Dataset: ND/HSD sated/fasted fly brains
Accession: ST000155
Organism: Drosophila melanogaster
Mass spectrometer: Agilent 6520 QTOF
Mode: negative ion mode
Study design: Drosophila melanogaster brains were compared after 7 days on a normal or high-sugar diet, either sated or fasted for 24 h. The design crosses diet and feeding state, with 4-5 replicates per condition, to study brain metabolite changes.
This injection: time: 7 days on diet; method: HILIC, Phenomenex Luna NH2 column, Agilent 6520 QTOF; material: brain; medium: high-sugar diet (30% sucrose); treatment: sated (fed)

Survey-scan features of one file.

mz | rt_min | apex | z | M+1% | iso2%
361.075 | 19.51 | 3.1e4 | - | - | -
368.038 | 19.51 | 6.3e3 | 1 | 16 | -
439.052 | 19.51 | 3.3e3 | - | - | -
384.012 | 19.51 | 2.7e3 | - | - | -
291.084 | 19.53 | 6.9e3 | - | - | -
360.073 | 19.53 | 4.1e3 | - | - | -
693.117 | 19.53 | 3.1e3 | 1 | 31 | -
312.891 | 19.53 | 2.7e3 | - | - | -
444.032 | 19.54 | 9.9e3 | 1 | 13 | 5
466.013 | 19.54 | 3.0e3 | - | - | -
459.050 | 19.54 | 2.7e3 | - | - | -
165.019 | 19.63 | 1.9e5 | 1 | 9 | 1
805.985 | 19.63 | 4.5e4 | 1 | 17 | 3
1040.036 | 19.63 | 4.3e4 | 1 | 25 | -
982.994 | 19.63 | 1.5e4 | 1 | 19 | -
119.036 | 19.63 | 1.3e4 | - | - | -
77.041 | 19.63 | 1.3e4 | 1 | 8 | -
999.919 | 19.63 | 1.3e4 | - | - | -
965.999 | 19.63 | 1.0e4 | 1 | 75 | -
705.989 | 19.63 | 5.1e3 | 1 | 20 | -
691.974 | 19.63 | 3.2e3 | - | - | -
1002.919 | 19.63 | 2.8e3 | - | - | -
187.001 | 19.64 | 2.7e3 | - | - | -
121.030 | 19.66 | 2.2e5 | 1 | 8 | 1
284.978 | 19.69 | 2.9e3 | - | - | -
194.945 | 19.84 | 5.2e3 | - | - | -
176.939 | 19.86 | 6.7e3 | - | - | -
232.909 | 19.86 | 3.2e3 | - | - | -
334.877 | 19.88 | 3.1e3 | - | - | -
198.918 | 19.88 | 3.0e3 | - | - | -
216.928 | 19.93 | 6.6e3 | - | - | -
174.947 | 19.94 | 3.6e4 | - | - | -
236.904 | 19.94 | 6.9e3 | - | - | -
254.915 | 19.94 | 5.5e3 | - | - | -
296.872 | 19.94 | 4.2e3 | - | - | -
374.848 | 19.96 | 4.5e3 | 1 | 20 | 28
314.887 | 19.98 | 6.9e3 | - | - | -
434.817 | 19.99 | 3.5e3 | 1 | 25 | -
252.924 | 20.01 | 8.0e3 | - | - | -
232.920 | 20.01 | 4.1e3 | - | - | -
234.914 | 20.04 | 1.5e4 | - | - | -
294.882 | 20.04 | 5.3e3 | - | - | -
372.858 | 20.04 | 4.9e3 | - | - | -
312.891 | 20.06 | 1.2e4 | - | - | -
390.867 | 20.06 | 4.9e3 | 1 | 19 | -
338.889 | 20.06 | 3.3e3 | - | - | -
336.893 | 20.06 | 2.8e3 | - | - | -
291.083 | 20.08 | 9.7e3 | 1 | 14 | -
77.041 | 20.18 | 9.0e3 | 1 | 10 | -
386.033 | 20.23 | 7.9e3 | 1 | 20 | 13
1040.037 | 20.33 | 1.1e4 | 1 | 28 | -
611.144 | 20.36 | 3.8e4 | 1 | 25 | 14
633.125 | 20.36 | 4.0e3 | 1 | 32 | 18
305.069 | 20.36 | 3.8e3 | 2 | 31 | -
649.100 | 20.38 | 3.0e3 | 1 | 24 | 20
272.882 | 20.39 | 9.3e3 | 1 | 22 | 23
194.909 | 20.39 | 8.7e3 | - | - | -
350.859 | 20.43 | 3.3e3 | 1 | 27 | -
643.116 | 20.46 | 4.5e3 | 1 | 30 | 25
1040.036 | 20.53 | 9.5e3 | - | - | -
362.050 | 20.61 | 1.6e4 | 1 | 15 | 4
580.971 | 21.04 | 2.8e3 | 1 | 34 | 20
347.041 | 21.06 | 2.6e4 | 1 | 14 | 3
502.994 | 21.06 | 5.0e3 | 1 | 29 | 16
425.018 | 21.06 | 3.1e3 | 1 | 21 | -
234.919 | 21.14 | 2.8e3 | - | - | -
1040.035 | 21.18 | 1.3e4 | - | - | -
980.017 | 21.24 | 2.7e5 | 1 | 22 | 4
121.030 | 21.24 | 7.2e4 | - | - | -
165.019 | 21.24 | 6.3e4 | - | - | -
805.985 | 21.24 | 3.0e4 | 1 | 17 | 3
955.972 | 21.24 | 2.1e4 | 1 | 23 | 36
119.036 | 21.24 | 1.6e4 | 1 | 7 | -
1040.037 | 21.24 | 1.4e4 | 1 | 23 | -
965.999 | 21.24 | 1.1e4 | 1 | 50 | 11
982.996 | 21.24 | 7.6e3 | 1 | 17 | -
705.992 | 21.24 | 4.6e3 | 1 | 11 | -
194.937 | 21.24 | 3.5e3 | - | - | -
880.021 | 21.24 | 3.3e3 | 1 | 24 | -
258.920 | 21.26 | 6.0e3 | - | - | -
601.322 | 21.33 | 3.7e3 | 1 | 33 | -
122.033 | 21.41 | 5.9e3 | - | - | -
286.912 | 21.41 | 3.9e3 | 1 | 14 | 45
208.934 | 21.51 | 3.1e3 | - | - | -
77.041 | 21.54 | 5.2e3 | 1 | 10 | -
210.919 | 21.54 | 4.1e3 | - | - | -
1040.039 | 21.61 | 1.0e4 | 1 | 28 | -
205.035 | 21.61 | 5.1e3 | - | - | -
372.970 | 21.64 | 8.5e3 | 1 | 22 | -
134.036 | 21.64 | 3.8e3 | - | - | -
197.040 | 21.66 | 1.1e5 | - | - | -
191.020 | 21.66 | 3.1e4 | 1 | 7 | -
301.013 | 21.66 | 1.4e4 | 1 | 7 | 7
377.993 | 21.66 | 8.3e3 | - | - | -
294.993 | 21.66 | 4.4e3 | 1 | 17 | -
196.036 | 21.66 | 3.0e3 | - | - | -
378.991 | 21.68 | 2.9e4 | 1 | 15 | 12
116.026 | 21.68 | 1.6e4 | - | - | -
456.967 | 21.68 | 5.3e3 | 1 | 20 | 22
300.017 | 21.68 | 3.9e3 | - | - | -
194.939 | 21.76 | 3.5e3 | 1 | 13 | -
132.936 | 22.09 | 3.1e3 | - | - | -
323.933 | 22.18 | 7.7e3 | 1 | 15 | 10
245.956 | 22.18 | 4.8e3 | 1 | 9 | -
227.945 | 22.18 | 3.2e3 | - | - | -
167.978 | 22.19 | 7.4e3 | - | - | -
401.911 | 22.19 | 4.4e3 | 1 | 17 | 18
479.886 | 22.19 | 2.9e3 | 1 | 24 | 23
210.919 | 22.39 | 4.7e3 | - | - | -
116.963 | 22.49 | 3.7e3 | - | - | -
270.881 | 22.49 | 2.9e3 | - | - | -
194.939 | 22.51 | 4.2e3 | - | - | -
412.825 | 22.63 | 3.2e3 | - | - | -
441.041 | 22.73 | 9.4e3 | - | - | -
426.022 | 22.74 | 1.1e4 | 1 | 13 | -
1040.038 | 22.81 | 7.6e3 | 1 | 24 | -
210.917 | 22.99 | 3.5e3 | - | - | -
1040.040 | 23.31 | 9.5e3 | 1 | 27 | -
1040.039 | 23.56 | 9.9e3 | 1 | 27 | -
352.858 | 23.64 | 4.1e3 | - | - | -
286.912 | 23.66 | 4.7e3 | - | - | -
294.888 | 23.66 | 3.6e3 | 1 | 17 | -
233.925 | 23.71 | 4.2e3 | - | - | -
312.897 | 23.73 | 4.0e3 | - | - | -
192.904 | 23.73 | 2.9e3 | - | - | -
210.920 | 23.74 | 4.5e3 | - | - | -
270.882 | 23.74 | 3.1e3 | - | - | -
257.924 | 23.74 | 2.9e3 | - | - | -
293.891 | 23.76 | 3.3e3 | - | - | -
210.921 | 24.41 | 3.1e3 | - | - | -
234.920 | 24.58 | 5.0e3 | - | - | -
1040.039 | 24.93 | 1.0e4 | 1 | 29 | -
517.852 | 25.46 | 2.7e3 | - | - | -
194.939 | 25.48 | 4.3e3 | - | - | -
536.807 | 25.48 | 2.7e3 | 1 | 40 | -
310.902 | 25.49 | 7.7e3 | - | - | -
155.947 | 25.49 | 6.7e3 | - | - | -
172.958 | 25.51 | 9.0e4 | - | - | -
154.948 | 25.51 | 6.2e4 | - | - | -
232.925 | 25.51 | 2.5e4 | - | - | -
396.865 | 25.51 | 2.3e4 | - | - | -
474.842 | 25.51 | 1.7e4 | - | - | -
136.937 | 25.51 | 1.4e4 | - | - | -
258.922 | 25.51 | 1.2e4 | - | - | -
234.919 | 25.51 | 6.4e3 | - | - | -
395.869 | 25.51 | 6.1e3 | - | - | -
156.946 | 25.51 | 5.4e3 | - | - | -
286.912 | 25.51 | 4.5e3 | - | - | -
312.899 | 25.51 | 3.9e3 | - | - | -
293.891 | 25.51 | 3.8e3 | - | - | -
270.881 | 25.51 | 2.9e3 | - | - | -
552.818 | 25.51 | 2.8e3 | - | - | -
398.863 | 25.53 | 5.4e3 | 1 | 26 | -
294.889 | 25.53 | 4.1e3 | - | - | -
257.925 | 25.53 | 3.1e3 | - | - | -
534.809 | 25.54 | 7.1e3 | 1 | 48 | -
456.832 | 25.56 | 6.1e3 | - | - | -
476.840 | 25.56 | 5.3e3 | - | - | -
578.816 | 25.56 | 5.0e3 | - | - | -
173.958 | 25.69 | 9.5e3 | - | - | -
1040.035 | 25.69 | 9.0e3 | 1 | 28 | -
119.036 | 25.69 | 5.4e3 | - | - | -
210.918 | 25.69 | 3.8e3 | - | - | -
397.865 | 25.71 | 6.9e3 | - | - | -
412.825 | 25.71 | 4.4e3 | - | - | -
233.925 | 25.71 | 4.2e3 | - | - | -
274.881 | 25.71 | 4.0e3 | - | - | -
210.920 | 26.39 | 3.4e3 | - | - | -
1040.037 | 26.64 | 6.4e3 | 1 | 27 | -
121.031 | 26.84 | 2.0e4 | - | - | -
165.020 | 26.84 | 1.8e4 | 1 | 11 | -
258.922 | 26.84 | 9.7e3 | - | - | -
156.947 | 26.91 | 4.1e3 | - | - | -
293.892 | 26.97 | 3.7e3 | - | - | -
517.852 | 27.09 | 2.7e3 | - | - | -
370.869 | 27.11 | 4.8e3 | 1 | 29 | -
336.899 | 27.12 | 3.5e4 | 1 | 25 | 17
292.892 | 27.12 | 1.9e4 | - | - | -
225.012 | 27.12 | 7.7e3 | 2 | 33 | -
352.858 | 27.12 | 5.7e3 | 1 | 22 | -
518.849 | 27.12 | 5.5e3 | - | - | -
440.873 | 27.12 | 4.9e3 | 1 | 36 | 36
473.846 | 27.12 | 4.3e3 | - | - | -
210.925 | 27.12 | 3.6e3 | - | - | -
294.894 | 27.12 | 3.3e3 | - | - | -
335.902 | 27.14 | 8.7e3 | - | - | -
414.874 | 27.14 | 6.1e3 | 1 | 33 | -
500.839 | 27.14 | 3.2e3 | 1 | 44 | 33
314.027 | 27.19 | 8.5e3 | 2 | 35 | -
274.881 | 27.24 | 3.7e3 | - | - | -
477.290 | 27.26 | 4.1e3 | 1 | 33 | -
1040.039 | 27.29 | 8.5e3 | 1 | 31 | -
505.321 | 27.34 | 3.5e3 | 1 | 23 | -
248.973 | 27.36 | 9.5e3 | - | - | -
475.842 | 27.36 | 6.9e3 | - | - | -
286.912 | 27.36 | 4.8e3 | - | - | -
208.935 | 27.37 | 5.1e3 | - | - | -
255.234 | 27.39 | 2.8e3 | 1 | 20 | -
695.464 | 27.44 | 2.9e3 | 1 | 48 | -
697.481 | 27.46 | 3.7e3 | 1 | 44 | -
